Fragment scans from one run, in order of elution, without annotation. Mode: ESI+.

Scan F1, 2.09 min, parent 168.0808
peak_mz | 91.054 | 94.033 | 103.040 | 105.032 | 111.006 | 112.045 | 113.997 | 117.089 | 118.092 | 121.048 | 124.044 | 126.028 | 131.104 | 134.942 | 141.052 | 149.115 | 150.118 | 151.072 | 151.121 | 158.049 | 159.075 | 161.052
Relative intensity | 6 | 5 | 5 | 5 | 8 | 14 | 5 | 20 | 5 | 6 | 5 | 10 | 32 | 5 | 10 | 100 | 12 | 5 | 11 | 6 | 5 | 5

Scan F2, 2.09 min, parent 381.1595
peak_mz | 129.020 | 147.034 | 165.039 | 171.098 | 174.049 | 179.057 | 187.064 | 201.083 | 203.030 | 203.073 | 205.072 | 223.086 | 233.068 | 234.069 | 235.080 | 242.091 | 251.078 | 252.080 | 271.105 | 313.290 | 335.172 | 343.109
Relative intensity | 7 | 10 | 10 | 9 | 6 | 6 | 7 | 6 | 7 | 6 | 10 | 6 | 100 | 8 | 6 | 6 | 35 | 10 | 7 | 6 | 17 | 6

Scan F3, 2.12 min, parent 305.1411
peak_mz | 107.044 | 107.083 | 113.056 | 122.034 | 123.042 | 137.005 | 137.058 | 138.061 | 139.062 | 152.058 | 155.103 | 155.128 | 167.070 | 169.065 | 177.086 | 179.049 | 195.025 | 195.184 | 228.100 | 269.138 | 287.056 | 293.720
Relative intensity | 14 | 7 | 6 | 12 | 7 | 6 | 100 | 17 | 7 | 6 | 6 | 7 | 7 | 6 | 7 | 7 | 6 | 7 | 7 | 7 | 7 | 7

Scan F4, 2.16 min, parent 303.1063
peak_mz | 94.039 | 101.102 | 122.035 | 123.041 | 136.903 | 137.058 | 138.061 | 160.070 | 163.071 | 169.065 | 171.098 | 175.060 | 177.091 | 179.102 | 181.063 | 189.047 | 203.061 | 227.038 | 234.988 | 253.087 | 273.106 | 274.115
Relative intensity | 7 | 7 | 19 | 7 | 7 | 100 | 11 | 6 | 6 | 7 | 7 | 7 | 7 | 6 | 7 | 8 | 7 | 6 | 8 | 6 | 19 | 10

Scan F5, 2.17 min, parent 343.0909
peak_mz | 95.017 | 97.968 | 105.032 | 106.034 | 125.062 | 158.973 | 163.073 | 164.079 | 165.087 | 171.097 | 177.057 | 181.048 | 182.049 | 185.084 | 199.058 | 248.031 | 268.059 | 276.060 | 293.049 | 325.090 | 327.087 | 341.170
Relative intensity | 5 | 6 | 65 | 9 | 5 | 6 | 100 | 7 | 5 | 6 | 5 | 22 | 6 | 7 | 6 | 6 | 8 | 6 | 6 | 7 | 6 | 7

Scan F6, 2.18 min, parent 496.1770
peak_mz | 125.057 | 145.048 | 153.052 | 154.059 | 170.054 | 185.079 | 186.085 | 281.096 | 311.113 | 317.115 | 318.131 | 347.133 | 349.139 | 432.123
Relative intensity | 10 | 4 | 19 | 11 | 6 | 100 | 8 | 5 | 4 | 4 | 4 | 19 | 4 | 6

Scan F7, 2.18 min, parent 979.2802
peak_mz | 185.078 | 186.082 | 317.079 | 318.124 | 333.045 | 347.132 | 498.146 | 499.152 | 501.155 | 502.157 | 503.165 | 533.092 | 737.228 | 737.738
Relative intensity | 11 | 8 | 5 | 5 | 4 | 7 | 12 | 8 | 100 | 29 | 11 | 5 | 5 | 8

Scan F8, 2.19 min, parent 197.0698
peak_mz | 108.018 | 123.041 | 125.058 | 149.058 | 151.037 | 151.074 | 152.040 | 163.076 | 179.068 | 180.072
Relative intensity | 7 | 5 | 36 | 4 | 100 | 10 | 8 | 5 | 51 | 6

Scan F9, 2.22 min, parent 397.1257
peak_mz | 177.089 | 177.110 | 195.092 | 201.105 | 203.098 | 209.095 | 219.201 | 222.012 | 223.077 | 225.038 | 227.137 | 235.095 | 242.991 | 277.052 | 280.069 | 289.067 | 289.094 | 304.083 | 313.111 | 317.085 | 371.052 | 378.000
Relative intensity | 100 | 83 | 40 | 45 | 49 | 43 | 43 | 40 | 40 | 49 | 47 | 40 | 49 | 51 | 47 | 53 | 43 | 47 | 55 | 45 | 47 | 43

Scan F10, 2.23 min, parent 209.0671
peak_mz | 105.030 | 109.061 | 109.100 | 131.080 | 141.053 | 147.115 | 149.059 | 151.074 | 153.090 | 155.069 | 163.039 | 163.143 | 171.996 | 178.993 | 179.035 | 179.062 | 190.125 | 191.105 | 193.114 | 194.055 | 197.011 | 207.134
Relative intensity | 100 | 37 | 37 | 37 | 44 | 52 | 96 | 37 | 57 | 46 | 43 | 41 | 48 | 43 | 52 | 54 | 46 | 41 | 39 | 85 | 48 | 41

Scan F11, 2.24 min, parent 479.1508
peak_mz | 133.049 | 153.053 | 167.067 | 170.054 | 178.060 | 182.055 | 185.078 | 186.081 | 194.054 | 197.079 | 209.079 | 210.082 | 227.089 | 228.093 | 251.087 | 263.089 | 281.099 | 282.106 | 293.096 | 299.110 | 311.111 | 317.118
Relative intensity | 26 | 12 | 14 | 11 | 13 | 17 | 68 | 12 | 32 | 32 | 93 | 28 | 81 | 10 | 23 | 21 | 100 | 16 | 12 | 25 | 27 | 25

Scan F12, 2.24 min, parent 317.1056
peak_mz | 105.033 | 135.041 | 149.057 | 152.042 | 167.069 | 170.053 | 182.056 | 185.077 | 194.055 | 195.062 | 197.079 | 209.079 | 210.082 | 219.100 | 221.078 | 223.093 | 227.089 | 235.096 | 251.088 | 263.089 | 264.090 | 281.100
Relative intensity | 27 | 13 | 100 | 14 | 20 | 15 | 20 | 13 | 90 | 15 | 96 | 90 | 17 | 17 | 12 | 21 | 38 | 24 | 34 | 54 | 15 | 42

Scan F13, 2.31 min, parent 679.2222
peak_mz | 334.986 | 337.101 | 338.110 | 339.109 | 365.133 | 366.137 | 367.142 | 409.183
Relative intensity | 4 | 45 | 10 | 7 | 100 | 17 | 7 | 5

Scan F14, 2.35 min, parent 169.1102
peak_mz | 107.083 | 110.058 | 111.042 | 111.078 | 112.044 | 124.111 | 128.105 | 134.096 | 136.060 | 141.061 | 147.064 | 149.094 | 150.059 | 152.105 | 153.110 | 153.144 | 160.065
Relative intensity | 6 | 4 | 5 | 5 | 4 | 14 | 9 | 10 | 5 | 4 | 4 | 5 | 4 | 100 | 12 | 4 | 4

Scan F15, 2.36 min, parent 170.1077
peak_mz | 107.085 | 124.110 | 127.097 | 128.104 | 134.097 | 152.105 | 153.107
Relative intensity | 6 | 7 | 5 | 5 | 8 | 100 | 23

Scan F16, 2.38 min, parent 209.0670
peak_mz | 95.051 | 96.086 | 105.032 | 109.105 | 119.052 | 119.083 | 120.086 | 123.078 | 146.048 | 147.113 | 149.057 | 149.094 | 161.100 | 161.130 | 167.099 | 171.113 | 179.118 | 183.129 | 189.134 | 194.063 | 207.095 | 207.136
Relative intensity | 31 | 33 | 78 | 37 | 28 | 46 | 31 | 51 | 34 | 31 | 100 | 51 | 34 | 44 | 48 | 29 | 28 | 29 | 57 | 28 | 90 | 43

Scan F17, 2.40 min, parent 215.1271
peak_mz | 95.089 | 97.100 | 105.030 | 107.095 | 113.984 | 125.985 | 127.109 | 131.970 | 136.986 | 137.093 | 149.096 | 153.090 | 154.121 | 155.106 | 160.987 | 163.076 | 164.079 | 176.087 | 197.011 | 197.120 | 204.054 | 213.113
Relative intensity | 35 | 31 | 30 | 30 | 31 | 35 | 46 | 42 | 30 | 30 | 30 | 92 | 49 | 100 | 41 | 30 | 38 | 37 | 35 | 35 | 31 | 31

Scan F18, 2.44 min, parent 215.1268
peak_mz | 93.068 | 95.083 | 105.034 | 113.094 | 125.987 | 127.129 | 129.058 | 142.030 | 151.035 | 154.120 | 155.017 | 155.106 | 156.108 | 157.115 | 169.083 | 174.130 | 180.980 | 181.056 | 185.085 | 194.088 | 197.112 | 205.072
Relative intensity | 10 | 22 | 10 | 9 | 13 | 13 | 10 | 9 | 9 | 35 | 12 | 100 | 16 | 10 | 11 | 19 | 9 | 11 | 10 | 11 | 16 | 10

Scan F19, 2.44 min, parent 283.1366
peak_mz | 97.063 | 105.025 | 105.068 | 106.073 | 109.062 | 118.914 | 124.084 | 135.114 | 136.117 | 145.098 | 159.135 | 165.000 | 168.140 | 177.171 | 193.087 | 209.103 | 237.105 | 247.128 | 249.104 | 265.142 | 267.100 | 281.133
Relative intensity | 21 | 24 | 21 | 23 | 22 | 20 | 21 | 24 | 22 | 21 | 26 | 23 | 20 | 25 | 20 | 20 | 20 | 20 | 22 | 35 | 21 | 100

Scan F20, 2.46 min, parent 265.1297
peak_mz | 98.979 | 105.069 | 111.039 | 115.053 | 128.061 | 129.068 | 147.080 | 157.063 | 158.995 | 159.079 | 175.075 | 187.110 | 189.087 | 193.082 | 201.124 | 206.070 | 207.095 | 218.119 | 227.076 | 247.131 | 248.129 | 261.079
Relative intensity | 26 | 46 | 34 | 29 | 40 | 68 | 38 | 31 | 43 | 27 | 48 | 25 | 40 | 100 | 39 | 31 | 29 | 26 | 53 | 53 | 49 | 25

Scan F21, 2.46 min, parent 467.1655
peak_mz | 104.066 | 107.083 | 133.025 | 183.059 | 184.015 | 193.053 | 221.038 | 231.067 | 248.107 | 255.025 | 259.057 | 259.096 | 265.094 | 265.145 | 269.017 | 276.090 | 283.158 | 307.117 | 309.099 | 464.183 | 464.882 | 465.180
Relative intensity | 34 | 30 | 31 | 45 | 33 | 39 | 33 | 34 | 33 | 30 | 36 | 39 | 33 | 100 | 31 | 30 | 33 | 33 | 30 | 33 | 33 | 37

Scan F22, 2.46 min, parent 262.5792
peak_mz | 95.046 | 105.069 | 119.084 | 133.066 | 145.100 | 149.091 | 159.079 | 159.117 | 173.085 | 185.107 | 193.078 | 193.097 | 196.085 | 214.086 | 227.076 | 236.077 | 237.087 | 241.040 | 247.130 | 251.083 | 260.092 | 260.183
Relative intensity | 14 | 35 | 21 | 35 | 15 | 15 | 21 | 17 | 14 | 14 | 17 | 26 | 14 | 14 | 14 | 14 | 15 | 15 | 39 | 100 | 24 | 51

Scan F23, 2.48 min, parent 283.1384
peak_mz | 141.053 | 144.137 | 151.067 | 152.141 | 153.093 | 153.131 | 161.052 | 171.045 | 171.082 | 171.121 | 181.152 | 181.189 | 185.069 | 226.074 | 235.134 | 241.077 | 247.130 | 251.085 | 259.069 | 265.136 | 266.141 | 281.134
Relative intensity | 14 | 14 | 16 | 16 | 24 | 16 | 15 | 20 | 16 | 16 | 14 | 16 | 14 | 14 | 15 | 14 | 18 | 16 | 18 | 22 | 20 | 100

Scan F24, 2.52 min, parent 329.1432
peak_mz | 105.030 | 107.049 | 116.059 | 123.122 | 129.065 | 131.050 | 136.050 | 145.051 | 148.071 | 149.056 | 149.092 | 160.989 | 183.078 | 185.115 | 193.058 | 199.033 | 207.094 | 215.106 | 233.119 | 250.075 | 257.113 | 277.181
Relative intensity | 21 | 64 | 10 | 11 | 10 | 17 | 10 | 17 | 10 | 100 | 22 | 10 | 13 | 10 | 12 | 10 | 11 | 17 | 13 | 11 | 10 | 12

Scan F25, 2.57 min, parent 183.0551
peak_mz | 95.047 | 97.026 | 123.043 | 124.045 | 140.045 | 155.068 | 156.072 | 181.047
Relative intensity | 13 | 5 | 100 | 6 | 27 | 50 | 5 | 4

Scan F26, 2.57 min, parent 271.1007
peak_mz | 81.081 | 96.088 | 101.062 | 107.081 | 115.067 | 128.109 | 135.124 | 163.128 | 172.121 | 183.081 | 207.116 | 211.973 | 212.002 | 213.092 | 217.137 | 235.101 | 236.123 | 250.059 | 264.009 | 268.805 | 269.133 | 269.157
Relative intensity | 84 | 81 | 81 | 71 | 100 | 77 | 71 | 74 | 84 | 74 | 74 | 84 | 74 | 77 | 77 | 77 | 84 | 77 | 81 | 94 | 100 | 77

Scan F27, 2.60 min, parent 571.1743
peak_mz | 144.087 | 153.052 | 177.049 | 181.048 | 182.053 | 199.059 | 209.077 | 211.087 | 229.109 | 239.097 | 241.103 | 257.137 | 283.081 | 295.113 | 319.116 | 325.091 | 337.121 | 343.101 | 344.106 | 365.136 | 381.076 | 569.193
Relative intensity | 6 | 7 | 8 | 100 | 9 | 11 | 8 | 6 | 8 | 10 | 7 | 6 | 9 | 6 | 17 | 6 | 19 | 33 | 17 | 7 | 6 | 13

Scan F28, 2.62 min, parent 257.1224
peak_mz | 103.072 | 107.048 | 111.079 | 114.965 | 139.051 | 148.030 | 151.069 | 163.113 | 165.088 | 167.111 | 170.061 | 181.085 | 183.140 | 199.075 | 199.128 | 200.106 | 207.144 | 211.132 | 226.080 | 228.073 | 241.009 | 255.119
Relative intensity | 47 | 49 | 47 | 47 | 55 | 49 | 49 | 100 | 78 | 65 | 51 | 53 | 47 | 47 | 49 | 51 | 53 | 49 | 49 | 57 | 63 | 55

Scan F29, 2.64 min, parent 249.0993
peak_mz | 115.053 | 116.060 | 117.068 | 128.061 | 129.068 | 130.069 | 131.045 | 131.083 | 141.070 | 144.053 | 145.061 | 157.064 | 159.079 | 161.092 | 169.075 | 187.072 | 188.078 | 199.073 | 204.078 | 205.081 | 219.099 | 231.099
Relative intensity | 87 | 57 | 32 | 42 | 57 | 32 | 32 | 42 | 46 | 35 | 32 | 52 | 100 | 35 | 33 | 98 | 43 | 36 | 76 | 32 | 55 | 85

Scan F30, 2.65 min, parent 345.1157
peak_mz | 105.031 | 116.059 | 141.070 | 153.067 | 157.018 | 162.917 | 163.074 | 163.108 | 164.079 | 167.103 | 181.051 | 202.075 | 211.074 | 225.090 | 227.082 | 228.088 | 239.237 | 257.068 | 258.076 | 262.090 | 309.111 | 325.100
Relative intensity | 41 | 6 | 7 | 12 | 8 | 7 | 100 | 7 | 29 | 7 | 7 | 9 | 36 | 11 | 7 | 8 | 7 | 7 | 7 | 8 | 18 | 8

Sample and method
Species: Homo sapiens
MS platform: maXis
Material: skin swab
Title: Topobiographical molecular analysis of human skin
